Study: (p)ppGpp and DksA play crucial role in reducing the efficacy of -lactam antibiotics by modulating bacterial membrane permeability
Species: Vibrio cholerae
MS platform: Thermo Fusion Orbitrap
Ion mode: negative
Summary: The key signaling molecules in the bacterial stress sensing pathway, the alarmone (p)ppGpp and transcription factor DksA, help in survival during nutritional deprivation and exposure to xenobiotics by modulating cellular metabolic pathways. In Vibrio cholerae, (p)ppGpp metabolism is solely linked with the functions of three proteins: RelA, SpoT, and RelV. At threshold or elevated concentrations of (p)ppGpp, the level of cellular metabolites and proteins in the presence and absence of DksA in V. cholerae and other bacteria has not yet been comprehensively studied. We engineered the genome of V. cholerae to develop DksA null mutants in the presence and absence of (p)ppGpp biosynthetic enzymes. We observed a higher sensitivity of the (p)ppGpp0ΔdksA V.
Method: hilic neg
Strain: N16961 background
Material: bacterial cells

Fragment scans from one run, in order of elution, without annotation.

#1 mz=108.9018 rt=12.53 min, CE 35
BEGIN PEAKS
	51.8669, 947
	72.9730, 999
	81.0801, 811
	105.3520, 898
END PEAKS

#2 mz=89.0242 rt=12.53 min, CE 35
BEGIN PEAKS
	59.0134, 496
	67.0114, 387
	83.9713, 354
	84.9037, 417
	89.0238, 999
END PEAKS

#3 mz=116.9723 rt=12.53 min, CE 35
BEGIN PEAKS
	59.0134, 999
	73.0290, 342
	83.0083, 241
	97.0814, 238
END PEAKS

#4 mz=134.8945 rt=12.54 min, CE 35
BEGIN PEAKS
	50.0549, 270
	59.0135, 595
	95.8675, 293
	99.9252, 543
	115.9575, 349
	116.1352, 315
	134.8940, 999
END PEAKS

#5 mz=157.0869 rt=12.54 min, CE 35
BEGIN PEAKS
	59.0135, 999
END PEAKS

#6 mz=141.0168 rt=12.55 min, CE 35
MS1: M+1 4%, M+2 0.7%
BEGIN PEAKS
	59.0135, 999
END PEAKS

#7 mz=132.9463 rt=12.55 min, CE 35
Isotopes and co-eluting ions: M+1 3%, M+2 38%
BEGIN PEAKS
	59.0135, 999
	71.0133, 264
	114.9267, 210
END PEAKS

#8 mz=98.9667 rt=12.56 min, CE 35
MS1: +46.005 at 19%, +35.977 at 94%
BEGIN PEAKS
	53.9198, 254
	59.0135, 429
	60.9926, 999
END PEAKS

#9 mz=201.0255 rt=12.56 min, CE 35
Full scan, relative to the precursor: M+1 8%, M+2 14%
BEGIN PEAKS
	59.0135, 999
	105.0631, 139
	107.9412, 145
	154.1144, 147
	169.9638, 152
END PEAKS

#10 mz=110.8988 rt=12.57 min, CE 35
BEGIN PEAKS
	55.2135, 796
	63.1287, 869
	71.5673, 768
	84.3823, 999
	90.3772, 796
	93.1528, 762
	99.5588, 839
END PEAKS

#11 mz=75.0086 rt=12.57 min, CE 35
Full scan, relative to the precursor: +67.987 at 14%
BEGIN PEAKS
	50.0528, 374
	57.8736, 384
	75.0083, 999
END PEAKS

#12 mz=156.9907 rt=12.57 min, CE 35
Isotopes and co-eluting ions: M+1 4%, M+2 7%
BEGIN PEAKS
	59.0135, 999
END PEAKS

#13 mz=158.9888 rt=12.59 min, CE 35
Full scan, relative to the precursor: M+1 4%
BEGIN PEAKS
	59.0135, 999
	61.0176, 54
END PEAKS

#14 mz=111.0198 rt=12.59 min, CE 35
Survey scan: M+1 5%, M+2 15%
BEGIN PEAKS
	68.3922, 568
	79.8419, 638
	107.1418, 567
	109.1531, 669
	111.0195, 999
END PEAKS

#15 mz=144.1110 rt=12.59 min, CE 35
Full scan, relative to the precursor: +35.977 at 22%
BEGIN PEAKS
	52.6215, 712
	55.5289, 630
	61.9879, 999
	64.1982, 620
	67.6136, 585
	83.0822, 680
	86.4825, 747
	95.1433, 777
	129.6091, 604
END PEAKS

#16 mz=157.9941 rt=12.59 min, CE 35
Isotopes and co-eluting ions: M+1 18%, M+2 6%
BEGIN PEAKS
	59.0135, 999
	60.0168, 342
END PEAKS

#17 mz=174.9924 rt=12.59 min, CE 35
BEGIN PEAKS
	59.0135, 999
	67.5157, 200
	68.7390, 204
	72.8536, 207
	77.5447, 222
	84.1656, 232
	85.8226, 217
	88.5757, 227
	95.8263, 183
	112.1407, 201
	137.6715, 235
END PEAKS

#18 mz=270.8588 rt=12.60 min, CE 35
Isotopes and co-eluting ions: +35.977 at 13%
BEGIN PEAKS
	55.9582, 700
	58.0673, 652
	59.0134, 999
	69.0749, 730
	103.9499, 819
	142.9774, 716
	251.7791, 726
END PEAKS

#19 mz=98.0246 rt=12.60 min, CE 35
BEGIN PEAKS
	53.3452, 790
	54.0390, 716
	57.9452, 854
	66.3516, 886
	78.9584, 999
END PEAKS

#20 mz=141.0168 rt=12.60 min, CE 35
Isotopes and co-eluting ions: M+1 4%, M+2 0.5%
BEGIN PEAKS
	59.0135, 999
	78.9182, 21
END PEAKS

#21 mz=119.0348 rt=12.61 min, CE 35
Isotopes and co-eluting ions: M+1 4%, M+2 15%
BEGIN PEAKS
	59.0135, 999
END PEAKS

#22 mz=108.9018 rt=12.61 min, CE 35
BEGIN PEAKS
	56.9066, 983
	66.4685, 937
	73.2704, 916
	75.6951, 821
	82.1494, 890
	83.8941, 999
	86.8894, 975
END PEAKS

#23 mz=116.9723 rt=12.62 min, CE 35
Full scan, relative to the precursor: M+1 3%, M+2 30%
BEGIN PEAKS
	59.0134, 999
	70.1913, 274
	73.0291, 400
	99.9253, 350
	102.7316, 313
END PEAKS

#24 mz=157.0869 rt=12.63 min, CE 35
BEGIN PEAKS
	59.0135, 999
END PEAKS

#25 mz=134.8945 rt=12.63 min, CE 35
BEGIN PEAKS
	59.0133, 339
	90.9267, 247
	99.8574, 263
	134.8939, 999
END PEAKS

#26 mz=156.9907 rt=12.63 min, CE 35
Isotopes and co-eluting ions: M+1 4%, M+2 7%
BEGIN PEAKS
	59.0135, 999
END PEAKS

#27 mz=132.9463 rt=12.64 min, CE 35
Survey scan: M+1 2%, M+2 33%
BEGIN PEAKS
	54.2967, 175
	59.0135, 999
	60.1930, 170
	60.8625, 180
	68.8103, 185
	77.5336, 194
	87.3611, 177
	103.8279, 205
	115.0030, 263
END PEAKS

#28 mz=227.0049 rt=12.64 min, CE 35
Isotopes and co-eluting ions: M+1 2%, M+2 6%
BEGIN PEAKS
	59.0135, 999
	148.9727, 114
	166.9834, 266
END PEAKS

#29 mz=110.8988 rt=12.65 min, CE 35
BEGIN PEAKS
	62.0066, 999
	62.7466, 947
	68.9398, 901
	94.5203, 948
	100.6244, 904
	104.4777, 900
END PEAKS

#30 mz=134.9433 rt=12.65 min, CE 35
BEGIN PEAKS
	59.0134, 999
	99.9254, 596
END PEAKS

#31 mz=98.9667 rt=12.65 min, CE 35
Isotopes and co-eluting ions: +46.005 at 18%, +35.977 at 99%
BEGIN PEAKS
	50.7339, 302
	52.3634, 283
	57.2311, 246
	59.0134, 651
	60.9926, 999
	69.1714, 290
	72.4687, 323
	73.1548, 289
	75.7101, 285
	76.1456, 278
	86.7673, 287
	94.3005, 286
END PEAKS

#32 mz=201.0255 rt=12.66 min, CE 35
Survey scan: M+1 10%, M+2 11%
BEGIN PEAKS
	57.9223, 181
	59.0136, 999
	154.1475, 168
	199.0685, 166
END PEAKS

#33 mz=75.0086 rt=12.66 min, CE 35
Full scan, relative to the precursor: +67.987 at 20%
BEGIN PEAKS
	56.3228, 820
	57.9079, 929
	58.6241, 755
	60.8445, 840
	63.2863, 812
	64.4605, 763
	67.4204, 715
	68.5347, 842
	75.0084, 999
END PEAKS

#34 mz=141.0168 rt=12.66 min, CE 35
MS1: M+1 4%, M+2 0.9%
BEGIN PEAKS
	59.0135, 999
END PEAKS

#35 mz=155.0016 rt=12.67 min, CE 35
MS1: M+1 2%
BEGIN PEAKS
	59.0135, 999
	76.9696, 23
END PEAKS

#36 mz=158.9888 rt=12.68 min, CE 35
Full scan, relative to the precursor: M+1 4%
BEGIN PEAKS
	59.0135, 999
	60.0167, 26
	60.9927, 40
	61.0176, 45
END PEAKS

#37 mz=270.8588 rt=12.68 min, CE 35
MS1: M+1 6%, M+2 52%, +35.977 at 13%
BEGIN PEAKS
	59.0134, 973
	93.0977, 967
	151.9707, 919
	233.7762, 934
	237.0214, 999
	238.2599, 885
END PEAKS

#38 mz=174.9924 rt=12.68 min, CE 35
BEGIN PEAKS
	59.0134, 999
	75.9804, 253
	107.9677, 248
	118.1158, 256
	139.1738, 251
END PEAKS

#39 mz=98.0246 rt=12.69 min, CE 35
BEGIN PEAKS
	75.2387, 767
	77.6467, 776
	82.5343, 799
	90.3734, 999
	92.3969, 824
END PEAKS

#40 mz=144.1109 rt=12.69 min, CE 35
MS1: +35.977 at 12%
BEGIN PEAKS
	52.8993, 602
	54.0842, 548
	61.9879, 999
	63.1611, 576
	79.2327, 649
	111.1719, 693
	138.6634, 624
END PEAKS

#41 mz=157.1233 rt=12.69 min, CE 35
BEGIN PEAKS
	59.0135, 999
END PEAKS

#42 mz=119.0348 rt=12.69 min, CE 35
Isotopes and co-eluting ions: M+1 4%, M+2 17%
BEGIN PEAKS
	59.0135, 999
END PEAKS

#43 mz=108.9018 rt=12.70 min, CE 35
BEGIN PEAKS
	50.9332, 907
	62.0163, 992
	75.0078, 979
	88.0051, 999
	95.9350, 899
END PEAKS

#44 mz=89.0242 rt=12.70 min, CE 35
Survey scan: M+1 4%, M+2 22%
BEGIN PEAKS
	51.3794, 402
	52.9603, 429
	53.0612, 431
	69.4954, 462
	89.0239, 999
END PEAKS

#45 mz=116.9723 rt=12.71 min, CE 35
BEGIN PEAKS
	52.1978, 230
	52.3121, 231
	53.1868, 232
	58.2597, 213
	59.0134, 999
	59.9876, 278
	66.2348, 227
	68.5075, 241
	80.6705, 318
END PEAKS

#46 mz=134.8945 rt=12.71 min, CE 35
BEGIN PEAKS
	51.9648, 380
	59.0135, 515
	107.0354, 380
	107.0609, 293
	134.8940, 999
END PEAKS

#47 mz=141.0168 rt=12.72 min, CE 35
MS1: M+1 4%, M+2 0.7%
BEGIN PEAKS
	59.0135, 999
	78.9184, 22
END PEAKS

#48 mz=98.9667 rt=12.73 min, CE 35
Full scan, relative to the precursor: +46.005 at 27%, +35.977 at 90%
BEGIN PEAKS
	50.7624, 223
	53.8562, 216
	55.2116, 218
	56.2000, 223
	59.0134, 363
	60.9925, 999
	60.9940, 222
	65.2067, 218
	65.2433, 187
	65.7819, 200
	70.6288, 205
	75.1639, 225
END PEAKS

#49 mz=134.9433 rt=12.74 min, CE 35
BEGIN PEAKS
	59.0133, 999
	84.9753, 358
	92.0248, 343
	99.9256, 379
	132.1198, 371
END PEAKS

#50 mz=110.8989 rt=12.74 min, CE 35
BEGIN PEAKS
	53.4714, 727
	65.4200, 757
	70.4865, 999
	71.1958, 794
	72.1810, 801
	88.0144, 832
	89.7345, 847
END PEAKS

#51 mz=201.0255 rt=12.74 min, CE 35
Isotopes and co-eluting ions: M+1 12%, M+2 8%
BEGIN PEAKS
	59.0135, 999
	66.9901, 168
	68.9612, 158
	74.9183, 170
	77.0117, 153
	77.0623, 213
	112.1211, 183
	155.1039, 171
END PEAKS

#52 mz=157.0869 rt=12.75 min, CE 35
BEGIN PEAKS
	59.0135, 999
END PEAKS

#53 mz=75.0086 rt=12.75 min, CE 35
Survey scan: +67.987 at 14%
BEGIN PEAKS
	53.7239, 394
	54.2031, 507
	56.0794, 368
	57.7622, 433
	65.0807, 453
	75.0083, 999
END PEAKS

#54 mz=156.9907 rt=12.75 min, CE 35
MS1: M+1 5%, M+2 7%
BEGIN PEAKS
	59.0135, 999
END PEAKS

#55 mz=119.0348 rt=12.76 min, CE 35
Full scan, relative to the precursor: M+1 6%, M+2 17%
BEGIN PEAKS
	59.0135, 999
END PEAKS

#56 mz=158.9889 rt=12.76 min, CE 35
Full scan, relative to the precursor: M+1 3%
BEGIN PEAKS
	59.0135, 999
	60.0168, 25
	61.0176, 55
END PEAKS

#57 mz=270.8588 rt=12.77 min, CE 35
BEGIN PEAKS
	56.0610, 806
	95.9865, 818
	144.0470, 869
	175.0730, 832
	230.0629, 975
	234.8875, 999
END PEAKS

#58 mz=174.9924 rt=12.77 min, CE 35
BEGIN PEAKS
	58.5922, 253
	58.8555, 262
	59.0133, 999
	59.9112, 225
	75.2312, 264
	83.6394, 209
	83.6428, 246
	153.0517, 232
END PEAKS

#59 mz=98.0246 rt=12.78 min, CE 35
BEGIN PEAKS
	55.9654, 852
	78.9586, 919
	84.0410, 912
	98.0241, 999
END PEAKS

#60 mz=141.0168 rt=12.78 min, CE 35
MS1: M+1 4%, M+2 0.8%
BEGIN PEAKS
	59.0135, 999
	78.9184, 23
END PEAKS

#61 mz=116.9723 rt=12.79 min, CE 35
BEGIN PEAKS
	50.0599, 295
	59.0134, 999
	73.0291, 322
	75.0082, 460
	95.9425, 326
	113.9136, 268
END PEAKS

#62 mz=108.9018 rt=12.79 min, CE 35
BEGIN PEAKS
	50.5258, 999
	57.7372, 823
	71.1449, 744
	92.6368, 783
END PEAKS

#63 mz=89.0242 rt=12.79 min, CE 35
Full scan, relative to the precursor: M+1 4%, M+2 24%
BEGIN PEAKS
	67.4559, 358
	69.3170, 350
	71.7574, 346
	89.0239, 999
END PEAKS

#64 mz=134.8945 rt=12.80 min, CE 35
BEGIN PEAKS
	59.0135, 667
	60.9813, 312
	99.9253, 393
	107.0359, 526
	134.8942, 999
END PEAKS

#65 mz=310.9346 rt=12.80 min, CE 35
BEGIN PEAKS
	59.0134, 858
	70.0404, 304
	76.0983, 351
	87.8754, 291
	100.0478, 365
	183.0115, 999
	238.1638, 310
	239.9498, 306
	303.7271, 293
END PEAKS

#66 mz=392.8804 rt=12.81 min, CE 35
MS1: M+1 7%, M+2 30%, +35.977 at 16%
BEGIN PEAKS
	59.0135, 999
	149.9861, 254
	149.9987, 237
	150.0232, 189
	156.9907, 398
	180.0123, 169
	208.8931, 160
	240.7688, 183
	389.8591, 196
END PEAKS

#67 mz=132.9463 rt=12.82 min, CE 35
BEGIN PEAKS
	52.2289, 160
	59.0135, 999
	61.2674, 213
	62.7561, 168
	71.0134, 168
	77.1207, 174
	79.0868, 138
	109.8112, 173
END PEAKS

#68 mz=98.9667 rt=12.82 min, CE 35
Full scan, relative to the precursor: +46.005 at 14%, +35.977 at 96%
BEGIN PEAKS
	50.2587, 269
	51.4355, 257
	57.0463, 245
	59.0133, 560
	60.4699, 335
	60.9927, 999
	63.6095, 283
	72.4611, 275
	73.5271, 262
	77.5073, 265
END PEAKS

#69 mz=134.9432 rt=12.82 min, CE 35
BEGIN PEAKS
	52.8652, 353
	59.0135, 999
	64.7985, 471
	75.3716, 361
	86.1487, 395
	88.4113, 416
	100.8339, 401
	105.7993, 406
END PEAKS

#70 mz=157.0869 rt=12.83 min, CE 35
BEGIN PEAKS
	59.0135, 999
END PEAKS

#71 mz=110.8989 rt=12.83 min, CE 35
BEGIN PEAKS
	55.9083, 793
	76.0605, 999
	76.0656, 971
	95.9423, 936
END PEAKS

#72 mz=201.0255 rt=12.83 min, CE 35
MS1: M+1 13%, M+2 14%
BEGIN PEAKS
	59.0135, 999
	71.0834, 134
	96.8631, 142
	99.9071, 149
	132.1180, 142
	186.1161, 151
END PEAKS

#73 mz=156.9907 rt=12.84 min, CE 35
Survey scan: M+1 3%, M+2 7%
BEGIN PEAKS
	59.0135, 999
END PEAKS

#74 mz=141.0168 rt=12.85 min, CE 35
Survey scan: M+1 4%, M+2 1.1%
BEGIN PEAKS
	59.0135, 999
END PEAKS
